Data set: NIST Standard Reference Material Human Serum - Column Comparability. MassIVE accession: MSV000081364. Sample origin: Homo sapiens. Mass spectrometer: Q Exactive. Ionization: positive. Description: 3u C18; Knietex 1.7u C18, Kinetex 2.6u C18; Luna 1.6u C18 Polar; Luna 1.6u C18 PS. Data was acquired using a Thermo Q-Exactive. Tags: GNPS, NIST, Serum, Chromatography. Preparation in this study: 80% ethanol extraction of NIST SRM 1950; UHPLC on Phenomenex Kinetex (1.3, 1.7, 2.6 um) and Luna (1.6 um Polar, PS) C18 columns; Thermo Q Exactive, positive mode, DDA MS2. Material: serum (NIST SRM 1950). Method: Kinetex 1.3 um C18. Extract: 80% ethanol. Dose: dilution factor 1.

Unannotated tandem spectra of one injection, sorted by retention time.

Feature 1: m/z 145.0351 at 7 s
56.9652 ... 42; 84.9597 ... 999; 97.0074 ... 50; 102.9702 ... 314; 120.9807 ... 209; 121.9660 ... 99; 122.0191 ... 705

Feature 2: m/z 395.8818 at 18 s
80.9480 ... 113; 96.9217 ... 254; 98.9189 ... 158; 160.0342 ... 91; 162.0140 ... 51; 162.0501 ... 999; 164.0293 ... 201; 220.0668 ... 88; 226.0452 ... 106

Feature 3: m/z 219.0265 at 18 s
62.9822 ... 59; 80.9478 ... 69; 82.9450 ... 586; 86.0965 ... 42; 90.9766 ... 166; 144.1018 ... 756; 159.0503 ... 228; 160.0345 ... 120; 160.0920 ... 55; 162.0138 ... 62;
162.0501 ... 999; 177.0607 ... 217

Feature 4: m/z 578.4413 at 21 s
80.9479 ... 281; 82.9449 ... 67; 96.9218 ... 128; 112.8955 ... 47; 135.0030 ... 61; 149.0178 ... 42; 164.0289 ... 149; 164.9204 ... 159; 176.0658 ... 587; 191.0400 ... 235;
191.0765 ... 81; 192.0422 ... 41; 220.8523 ... 40; 222.8790 ... 42; 226.0453 ... 999; 227.0488 ... 152; 234.9813 ... 197; 250.9557 ... 63; 268.0553 ... 91

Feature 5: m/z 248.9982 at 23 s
80.9479 ... 999; 85.0286 ... 47; 118.0861 ... 92; 132.9874 ... 47; 191.0409 ... 481; 191.0763 ... 114; 203.0486 ... 71

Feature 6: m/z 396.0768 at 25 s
80.9480 ... 83; 114.0663 ... 127; 151.0613 ... 342; 176.0656 ... 88; 210.0499 ... 679; 218.0762 ... 999; 276.0342 ... 78; 338.1181 ... 71

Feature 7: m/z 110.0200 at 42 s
56.9653 ... 79; 79.0181 ... 120; 87.0041 ... 999; 88.0043 ... 88; 88.0232 ... 118; 96.0093 ... 191; 97.0096 ... 80

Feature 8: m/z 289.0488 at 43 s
56.9652 ... 54; 84.9598 ... 43; 174.0225 ... 52; 192.0332 ... 138; 206.0489 ... 44; 215.0493 ... 79; 217.0650 ... 197; 235.0754 ... 124; 243.0432 ... 55; 261.0544 ... 999;
262.0588 ... 67; 279.0648 ... 418

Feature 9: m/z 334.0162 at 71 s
82.0459 ... 45; 178.0175 ... 185; 180.0328 ... 199; 196.0280 ... 250; 198.0434 ... 179; 206.0129 ... 78; 224.0231 ... 765; 242.0337 ... 203; 269.9739 ... 58; 287.9840 ... 999;
305.9953 ... 462

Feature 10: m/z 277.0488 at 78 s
192.0327 ... 216; 197.8909 ... 66; 204.9352 ... 70; 210.0439 ... 849; 213.9223 ... 227; 228.0543 ... 87; 236.0229 ... 463; 253.8800 ... 96; 254.0331 ... 999

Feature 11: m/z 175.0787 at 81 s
53.9396 ... 41; 69.0702 ... 442; 73.0651 ... 44; 97.0076 ... 148; 97.0646 ... 42; 106.9915 ... 325; 125.0024 ... 999; 126.9553 ... 211; 144.9657 ... 265; 151.9385 ... 144;
151.9609 ... 55; 158.0029 ... 199

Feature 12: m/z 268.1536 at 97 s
67.0817 ... 68; 72.0809 ... 92; 77.0393 ... 74; 98.0962 ... 111; 149.0985 ... 69; 191.0705 ... 184; 268.1539 ... 999

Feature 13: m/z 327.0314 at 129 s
181.0170 ... 290; 183.0331 ... 43; 199.0276 ... 999; 200.0303 ... 57; 201.0436 ... 55; 217.0386 ... 167; 222.0194 ... 41; 262.9894 ... 758; 263.9935 ... 44; 280.9997 ... 957;
286.0058 ... 127; 299.0077 ... 46; 304.0150 ... 81

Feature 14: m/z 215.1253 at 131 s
66.0088 ... 40; 74.0968 ... 50; 84.9598 ... 447; 85.0905 ... 40; 93.0892 ... 37; 102.9700 ... 143; 157.0263 ... 288; 158.9278 ... 49; 176.9383 ... 284; 194.9482 ... 94;
215.1251 ... 999

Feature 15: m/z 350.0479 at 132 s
90.9760 ... 48; 181.0171 ... 216; 199.0277 ... 823; 217.0379 ... 55; 262.9895 ... 896; 280.9997 ... 999; 282.0062 ... 42; 286.0057 ... 171; 304.0166 ... 153; 308.9663 ... 42

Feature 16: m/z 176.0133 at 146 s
55.9348 ... 313; 88.9684 ... 139; 90.9476 ... 97; 97.0075 ... 123; 106.9788 ... 72; 106.9919 ... 181; 107.9502 ... 82; 114.9712 ... 67; 125.0024 ... 671; 125.9610 ... 270;
128.9506 ... 945; 135.9453 ... 400; 146.9612 ... 999; 153.9557 ... 471; 158.0027 ... 106; 158.9613 ... 130; 176.0133 ... 107

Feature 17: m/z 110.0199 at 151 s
56.9652 ... 105; 77.9988 ... 42; 79.0180 ... 144; 87.0040 ... 999; 88.0041 ... 68; 88.0231 ... 153; 96.0092 ... 167; 97.0094 ... 59

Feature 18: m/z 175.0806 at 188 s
53.9395 ... 48; 56.9652 ... 78; 92.9495 ... 83; 97.0076 ... 221; 106.9917 ... 275; 123.9656 ... 42; 125.0024 ... 999; 126.9552 ... 188; 133.9503 ... 73; 144.9662 ... 81;
148.0178 ... 48; 148.9769 ... 44; 151.9371 ... 61; 152.0647 ... 80; 158.0026 ... 185; 161.0703 ... 141

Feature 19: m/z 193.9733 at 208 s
58.0655 ... 266; 107.0489 ... 48; 135.0439 ... 999

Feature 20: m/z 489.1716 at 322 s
56.9652 ... 49; 172.9426 ... 208; 190.9529 ... 342; 195.9593 ... 119; 213.9697 ... 47; 327.1625 ... 45; 345.1733 ... 60; 407.1213 ... 187; 425.1292 ... 319; 443.1404 ... 999;
444.1458 ... 136

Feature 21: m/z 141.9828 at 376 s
56.9652 ... 113; 70.0127 ... 96; 72.9373 ... 62; 79.0180 ... 999; 88.0231 ... 903; 90.9476 ... 43; 97.0283 ... 50; 113.9636 ... 119; 118.9672 ... 67; 131.9740 ... 74

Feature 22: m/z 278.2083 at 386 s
55.9350 ... 45; 80.9480 ... 134; 149.0236 ... 63; 156.0116 ... 42; 169.9329 ... 47; 183.9117 ... 46; 201.9228 ... 75; 203.9392 ... 43; 204.0438 ... 144; 213.9227 ... 999;
214.9224 ... 56; 231.9338 ... 165; 236.9381 ... 82; 255.8800 ... 55; 278.2092 ... 224

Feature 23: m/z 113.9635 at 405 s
71.0293 ... 999; 72.9373 ... 230; 80.0344 ... 340; 90.0006 ... 121; 90.9475 ... 151; 91.0005 ... 133; 95.0602 ... 131; 96.0807 ... 44; 99.0060 ... 122; 100.0059 ... 84;
100.0243 ... 56; 108.9583 ... 48

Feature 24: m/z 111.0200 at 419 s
56.9652 ... 89; 79.0180 ... 86; 87.0040 ... 786; 88.0042 ... 999; 89.0018 ... 192; 96.0092 ... 132; 97.0094 ... 780; 98.0071 ... 157; 106.0148 ... 56

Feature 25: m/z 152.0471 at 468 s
59.0734 ... 51; 78.9988 ... 86; 87.0040 ... 73; 88.0042 ... 999; 89.0019 ... 167; 97.0095 ... 860; 98.0072 ... 122; 100.0142 ... 157; 106.0148 ... 59; 110.0713 ... 64;
111.0203 ... 211; 115.9640 ... 201; 116.9719 ... 54; 128.0193 ... 55; 133.9746 ... 151; 138.9800 ... 93; 152.0472 ... 145

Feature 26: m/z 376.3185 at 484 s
71.0858 ... 13; 155.9277 ... 12; 275.0690 ... 13; 309.7147 ... 12; 376.3188 ... 999

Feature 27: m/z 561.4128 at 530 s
86.0965 ... 66; 104.1066 ... 238; 501.3332 ... 71; 518.7261 ... 44; 561.4113 ... 999

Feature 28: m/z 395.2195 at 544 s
86.0964 ... 176; 116.9718 ... 276; 116.9844 ... 155; 131.0003 ... 171; 145.0160 ... 193; 158.9948 ... 257; 173.0107 ... 470; 174.9898 ... 563; 177.0055 ... 393; 184.0732 ... 999;
185.0104 ... 169; 187.0264 ... 172; 189.0052 ... 627; 191.0212 ... 172; 199.0259 ... 138; 203.0215 ... 219; 209.0848 ... 137; 264.2686 ... 348; 313.1664 ... 256; 331.1774 ... 868;
349.1883 ... 530; 367.1982 ... 168

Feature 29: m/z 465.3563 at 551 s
71.0858 ... 61; 77.8721 ... 51; 81.0703 ... 80; 95.0856 ... 50; 111.1160 ... 56; 160.0160 ... 60; 184.0741 ... 74; 273.9738 ... 63; 289.2159 ... 123; 317.2479 ... 69;
336.1725 ... 82; 409.7516 ... 59; 465.3550 ... 999

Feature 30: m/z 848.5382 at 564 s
86.0964 ... 303; 146.9816 ... 313; 184.0733 ... 999; 185.0769 ... 78; 780.5377 ... 71

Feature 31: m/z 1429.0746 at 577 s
86.0964 ... 593; 146.9816 ... 999; 184.0740 ... 204; 651.5278 ... 140; 834.5939 ... 135; 1202.8184 ... 40

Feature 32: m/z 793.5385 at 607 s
86.0964 ... 300; 146.9818 ... 235; 184.0732 ... 999; 542.4904 ... 227; 666.4836 ... 149; 725.5509 ... 147

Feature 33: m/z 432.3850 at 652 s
57.0703 ... 58; 164.0831 ... 395; 165.0908 ... 999; 166.0944 ... 708; 167.0964 ... 148; 205.1224 ... 98; 206.1259 ... 103; 432.3865 ... 385

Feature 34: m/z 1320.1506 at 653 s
58.9260 ... 55; 73.0452 ... 66; 147.9357 ... 69; 303.2289 ... 544; 648.0974 ... 84; 671.5767 ... 999; 672.5736 ... 122; 1061.2883 ... 105

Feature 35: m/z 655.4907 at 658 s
65.0835 ... 27; 161.9454 ... 29; 317.2082 ... 175; 644.4727 ... 37; 655.4917 ... 999

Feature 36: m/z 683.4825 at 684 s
67.0012 ... 63; 90.9767 ... 260; 100.0000 ... 53; 144.0277 ... 68; 395.4785 ... 65; 536.2154 ... 70; 615.4992 ... 999; 616.4995 ... 264; 628.5258 ... 71

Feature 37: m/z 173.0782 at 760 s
54.0023 ... 20; 78.1136 ... 26; 100.1121 ... 63; 111.0375 ... 24; 173.0784 ... 999

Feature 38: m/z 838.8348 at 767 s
86.0965 ... 245; 90.9769 ... 98; 146.9818 ... 103; 158.9641 ... 158; 184.0734 ... 999; 226.9515 ... 425

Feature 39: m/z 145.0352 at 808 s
62.9294 ... 71; 84.9597 ... 999; 97.0076 ... 46; 102.9702 ... 319; 118.9673 ... 40; 120.9808 ... 188; 121.9661 ... 452; 122.0192 ... 547

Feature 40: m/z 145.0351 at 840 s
56.9652 ... 45; 84.9597 ... 999; 97.0075 ... 61; 102.9702 ... 310; 120.9807 ... 196; 121.9660 ... 242; 122.0191 ... 725
